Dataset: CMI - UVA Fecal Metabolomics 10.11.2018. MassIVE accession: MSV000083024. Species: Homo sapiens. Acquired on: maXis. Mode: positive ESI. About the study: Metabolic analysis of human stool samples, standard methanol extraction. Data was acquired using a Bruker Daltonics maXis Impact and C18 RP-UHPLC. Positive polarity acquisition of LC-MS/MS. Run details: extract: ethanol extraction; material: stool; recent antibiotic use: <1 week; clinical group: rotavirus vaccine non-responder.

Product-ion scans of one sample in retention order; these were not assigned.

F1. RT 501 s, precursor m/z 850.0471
# m/z	Int.
95.085	637
165.092	527
203.972	472
212.921	494
227.925	626
228.928	494
230.973	450
236.960	527
243.940	769
245.942	1285
246.918	1022
248.921	769
283.263	725
339.933	747
357.165	527
370.354	439
529.499	483
675.988	1121
694.521	527
808.005	10000
809.009	1450
850.043	1000

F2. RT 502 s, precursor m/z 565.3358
# m/z	Int.
101.065	995
109.029	784
119.084	890
123.043	1293
131.004	953
146.942	784
167.151	932
214.010	826
231.062	932
282.285	4705
283.284	2034
299.309	1420
309.328	2861
310.312	5527
311.315	847
327.343	2500
328.350	1123
338.105	826
439.131	805
525.275	805
534.672	826
565.337	10000

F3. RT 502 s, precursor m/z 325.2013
# m/z	Int.
99.067	1357
115.966	1543
116.970	1512
123.083	1049
130.951	1142
133.976	1173
148.964	2747
158.961	1049
191.109	1975
194.869	2006
202.875	1389
217.889	2253
228.898	1975
233.901	1296
243.885	2161
245.872	1080
261.898	6699
271.151	1049
281.911	1049
282.913	1482
294.179	1142
325.202	10000

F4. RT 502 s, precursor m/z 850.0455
# m/z	Int.
90.015	718
136.127	734
151.007	1177
161.115	657
175.986	902
212.917	612
227.928	1300
234.964	1162
245.938	1376
250.911	1406
438.778	581
469.976	703
532.463	642
533.395	811
557.371	642
643.468	627
655.970	734
675.976	1270
676.974	887
707.149	795
808.006	10000
809.006	1300

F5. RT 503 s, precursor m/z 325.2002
# m/z	Int.
112.044	1250
116.973	1809
139.990	1611
141.019	1151
165.169	1053
202.860	1908
208.917	1086
210.885	1283
228.894	2236
230.863	1710
230.875	1974
233.907	3389
243.886	2861
248.991	1086
259.898	1217
261.900	5098
263.896	2368
269.130	1151
279.911	4573
280.909	1349
281.894	1086
325.198	10000

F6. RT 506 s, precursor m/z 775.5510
# m/z	Int.
81.031	8989
99.081	3064
101.097	3296
117.091	9424
157.106	4827
157.125	3643
175.130	4277
176.140	3035
186.125	6357
215.149	2803
233.176	6733
244.169	4539
389.252	6938
390.257	3469
447.295	10000
505.339	7891
563.374	8408
621.422	5435
622.419	4307
679.455	5464
693.988	5923
737.501	3584

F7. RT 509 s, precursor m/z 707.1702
# m/z	Int.
123.120	959
190.999	875
225.052	2206
227.040	757
250.961	757
266.026	757
268.005	1061
268.984	892
283.033	909
285.009	909
300.062	1094
356.082	1161
357.069	1161
365.136	3232
366.138	1044
367.147	808
371.103	1482
372.108	1936
373.119	1246
431.088	1599
446.121	859
707.171	10000

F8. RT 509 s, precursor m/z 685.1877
# m/z	Int.
149.046	3472
167.063	1991
207.035	2800
223.067	3958
224.064	1666
225.048	9883
266.994	3542
268.006	2084
285.014	3379
299.063	6133
355.069	10000
356.072	2245
359.028	7456
360.042	1552
361.030	2037
371.106	7524
372.103	2986
373.083	1782
429.092	7012
430.097	2939
431.086	3147
445.125	3379

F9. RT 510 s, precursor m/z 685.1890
# m/z	Int.
167.054	3857
207.035	1821
209.037	1750
225.043	10000
245.153	1893
250.263	1893
266.996	3394
268.999	2465
281.054	3535
285.012	5537
286.020	1929
299.061	2749
341.018	3464
355.076	4143
356.070	3643
359.040	3787
360.041	2179
371.103	5498
429.093	4465
430.095	2822
445.125	2393
449.121	1821

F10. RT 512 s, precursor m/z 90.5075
# m/z	Int.
78.996	4700
81.997	4939
88.005	10000
89.003	7349

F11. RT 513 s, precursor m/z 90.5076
# m/z	Int.
88.003	10000

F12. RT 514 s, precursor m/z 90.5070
# m/z	Int.
75.813	1166
88.006	10000
89.001	3228

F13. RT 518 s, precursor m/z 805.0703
# m/z	Int.
81.031	5513
87.044	2087
99.081	4971
115.076	3154
117.092	7808
157.105	5029
175.134	3708
186.125	10000
215.147	3770
233.175	2974
273.193	2388
291.219	2357
389.254	6802
447.295	5688
505.341	6938
563.381	6094
621.416	6309
622.414	2178
679.461	7568
737.504	2942
738.508	2554
796.545	2822

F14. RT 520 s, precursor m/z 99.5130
# m/z	Int.
79.000	1774
79.996	792
83.998	1170
88.008	1057
89.002	566
97.010	10000
97.956	604
98.009	2151

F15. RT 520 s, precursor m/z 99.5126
# m/z	Int.
76.932	223
78.999	1310
79.995	771
82.067	487
83.999	508
88.004	6772
89.002	1117
93.951	193
97.010	10000
97.954	244

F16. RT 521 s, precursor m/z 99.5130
# m/z	Int.
78.890	1481
78.994	364
80.997	825
88.006	5415
89.004	3276
93.002	1044
97.009	10000
98.007	5776

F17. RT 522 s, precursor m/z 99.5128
# m/z	Int.
83.997	1089
86.076	1283
87.008	920
88.005	8208
93.954	581
97.010	10000
98.007	2349

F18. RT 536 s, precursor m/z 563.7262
# m/z	Int.
81.030	10000
108.085	3188
117.094	3582
137.110	3938
157.102	3032
186.125	4409
215.151	2756
261.134	2993
262.254	5039
282.281	4922
310.310	4370
311.304	2480
350.724	2480
351.231	3386
389.250	5317
409.270	2874
447.295	3857
487.328	3149
496.325	2480
503.319	3188
505.344	3464
560.379	2874

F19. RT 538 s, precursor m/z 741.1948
# m/z	Int.
147.066	1792
149.047	3772
167.057	2491
207.034	1192
221.088	1604
225.043	2913
239.097	2544
262.255	2465
281.054	3279
283.032	1165
285.015	1210
299.065	10000
300.065	1569
301.059	1219
324.987	1676
341.021	1022
344.976	1147
359.030	4919
360.030	1711
415.039	1443
429.102	1774
503.091	1066

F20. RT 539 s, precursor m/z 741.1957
# m/z	Int.
147.066	2317
149.046	4385
167.057	3389
221.090	1093
225.045	2776
239.097	2030
267.004	2096
281.053	4641
282.054	1357
283.036	1299
299.063	10000
300.065	3152
301.061	1631
341.024	1188
344.977	2288
355.074	3411
359.028	4170
360.031	1675
415.040	3003
417.042	1093
429.088	4331
503.112	2125

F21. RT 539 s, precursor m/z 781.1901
# m/z	Int.
149.045	1605
225.046	2025
243.944	1753
265.021	1803
266.996	1555
281.048	2272
283.035	2815
285.011	2469
286.008	2173
299.059	2939
301.057	2050
355.070	2494
356.067	2815
357.022	1531
371.111	2098
373.105	2346
447.121	1506
541.977	2000
561.971	1555
693.992	10000
694.994	2469
781.193	8740

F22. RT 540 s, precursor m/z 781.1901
# m/z	Int.
215.974	1497
225.036	1519
233.985	1345
241.946	1128
265.083	1150
265.250	1541
267.000	2039
267.996	1388
282.052	1150
287.008	1865
299.067	2473
303.034	1150
341.032	1215
355.074	2712
357.071	3145
371.102	1561
373.098	1714
446.111	1843
561.964	1388
693.992	8809
777.523	1497
781.189	10000

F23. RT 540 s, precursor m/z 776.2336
# m/z	Int.
153.089	1244
167.054	1877
175.113	1244
223.064	3318
225.045	1659
267.001	2463
268.009	1439
281.053	2341
283.041	2732
285.013	5049
286.013	1708
297.274	1537
299.065	3367
355.074	3025
356.085	1464
359.017	1342
371.110	1512
373.101	2585
429.087	1293
430.098	1488
445.126	1561
693.998	10000

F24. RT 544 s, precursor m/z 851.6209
# m/z	Int.
87.045	2179
99.081	2406
101.096	1633
108.087	5088
115.076	4065
117.092	10000
137.107	3713
157.123	1771
166.129	3062
175.135	8062
195.150	1604
204.156	1522
231.161	699
233.177	3848
251.191	811
262.198	802
291.215	1553
349.261	1021
367.272	1324
675.990	832
808.005	6943
808.999	1561

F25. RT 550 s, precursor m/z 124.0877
# m/z	Int.
123.082	3413
123.965	886
124.088	10000

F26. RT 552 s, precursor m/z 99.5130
# m/z	Int.
78.997	1013
88.005	4202
89.005	1266
97.010	10000
98.008	3240

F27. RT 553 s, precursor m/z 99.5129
# m/z	Int.
78.999	823
83.997	883
88.004	5254
93.001	1137
96.953	765
97.010	10000
98.007	1627

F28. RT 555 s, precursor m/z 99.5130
# m/z	Int.
79.072	1190
88.005	3066
89.002	1459
97.010	10000
97.066	1161
98.008	5000

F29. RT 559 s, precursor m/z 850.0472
# m/z	Int.
115.000	395
115.077	483
212.917	735
225.051	401
227.926	442
229.926	837
245.935	905
248.922	435
283.266	667
299.932	551
319.936	571
372.105	483
372.267	428
411.954	789
451.954	422
543.974	497
655.971	428
675.975	1632
678.506	592
808.001	10000
809.008	1613
846.651	401

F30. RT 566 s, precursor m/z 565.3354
# m/z	Int.
82.064	481
109.102	395
123.080	438
139.083	464
212.082	378
238.126	421
252.152	352
252.271	369
264.271	9238
265.277	2206
281.293	412
282.281	1750
310.314	609
311.311	558
327.329	360
469.092	412
506.246	369
514.505	403
544.513	1820
545.509	936
546.537	472
565.338	10000

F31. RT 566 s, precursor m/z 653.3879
# m/z	Int.
117.093	424
123.084	467
125.096	303
136.123	273
137.133	455
175.129	443
181.192	358
195.062	267
232.076	327
310.281	273
323.268	267
337.103	2358
338.114	455
343.699	273
367.222	291
409.146	267
433.676	285
489.288	352
504.940	315
634.596	297
650.463	376
653.388	10000

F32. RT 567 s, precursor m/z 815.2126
# m/z	Int.
147.067	1323
149.047	3665
167.059	1758
207.031	1816
221.088	1315
222.086	1125
225.046	2136
239.097	4092
240.102	1438
267.001	2646
281.053	2490
285.012	2556
299.063	6187
300.062	1405
344.979	1323
355.074	10000
356.074	2612
357.067	1101
359.029	1118
402.968	1085
415.040	1331
429.088	1158

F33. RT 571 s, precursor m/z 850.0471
# m/z	Int.
115.075	345
117.090	496
175.135	345
177.165	377
212.915	677
216.952	355
227.925	637
228.912	345
236.962	459
245.935	1582
246.923	545
283.271	500
299.928	600
523.958	382
547.506	382
563.965	955
583.974	364
655.966	396
675.977	732
808.003	10000
809.005	2350
850.051	795

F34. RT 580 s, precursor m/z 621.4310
# m/z	Int.
81.033	10000
81.070	6152
99.083	6299
115.074	7651
117.093	9302
157.124	5649
186.127	5952
190.916	3650
210.924	5698
215.148	5049
244.163	4600
380.248	6201
380.749	4951
389.254	5400
393.963	4199
414.000	3799
438.286	6001
438.792	5200
447.293	4099
467.318	6001
505.333	7202
619.438	6250

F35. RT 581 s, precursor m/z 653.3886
# m/z	Int.
86.099	321
87.047	342
91.053	613
95.088	314
97.066	356
132.101	492
142.932	399
147.062	342
161.062	356
162.906	399
170.131	307
226.078	378
227.096	307
260.871	342
287.117	370
323.090	414
337.106	1433
338.105	435
619.538	356
650.450	834
651.502	314
653.388	10000

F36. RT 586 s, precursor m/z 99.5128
# m/z	Int.
88.005	3350
89.001	8867
97.011	10000
98.008	8960

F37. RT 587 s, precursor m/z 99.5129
# m/z	Int.
81.038	2361
88.007	1553
89.002	2484
97.010	10000
98.007	6333

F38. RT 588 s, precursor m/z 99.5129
# m/z	Int.
88.004	3506
89.001	1538
97.011	10000
97.116	339
98.008	1583

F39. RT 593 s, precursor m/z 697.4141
# m/z	Int.
85.102	452
87.102	391
132.104	348
155.034	478
174.991	356
175.135	565
176.143	321
199.060	547
203.132	348
209.017	513
209.077	461
309.175	330
318.863	486
370.197	374
419.180	434
442.761	417
478.319	417
485.366	330
527.488	417
549.434	339
652.422	408
697.413	10000

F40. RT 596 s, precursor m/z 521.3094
# m/z	Int.
110.891	327
111.115	382
121.064	382
149.049	473
157.067	519
171.078	373
171.107	346
208.926	391
209.086	300
216.094	337
225.043	373
240.227	428
264.182	455
264.271	1420
298.987	364
299.066	928
344.972	373
381.335	327
478.710	309
519.269	346
519.351	327
521.312	10000

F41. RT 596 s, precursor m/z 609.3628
# m/z	Int.
84.087	314
85.101	331
95.086	467
113.072	297
117.957	331
139.038	483
142.940	365
157.940	297
164.922	331
168.111	568
176.987	322
199.031	314
201.045	314
204.074	297
213.963	288
235.241	373
307.306	390
310.279	288
332.869	407
372.218	424
374.096	382
609.361	10000

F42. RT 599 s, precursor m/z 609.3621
# m/z	Int.
87.875	1193
97.051	431
111.007	330
140.044	367
155.031	459
164.920	624
169.078	468
205.111	376
235.142	578
239.101	312
243.096	330
250.256	395
296.168	349
302.155	330
312.323	367
337.111	651
359.167	321
519.511	532
525.382	422
539.458	330
565.325	376
609.364	10000

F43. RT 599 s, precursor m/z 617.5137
# m/z	Int.
115.074	418
137.109	454
164.998	442
191.193	585
207.982	406
209.078	573
226.918	406
228.186	490
228.909	478
233.167	430
243.938	430
263.251	490
283.115	645
287.956	669
289.947	526
321.240	801
330.153	562
348.935	418
412.105	538
537.285	490
615.531	2139
617.510	10000

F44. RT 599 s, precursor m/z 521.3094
# m/z	Int.
111.009	918
118.087	820
123.034	645
124.087	645
147.067	977
158.973	684
169.977	684
182.920	664
190.896	801
223.062	820
264.274	664
277.187	664
299.064	1191
338.119	762
365.135	703
392.975	664
410.881	762
419.162	840
432.791	840
438.296	684
439.845	957
521.309	10000
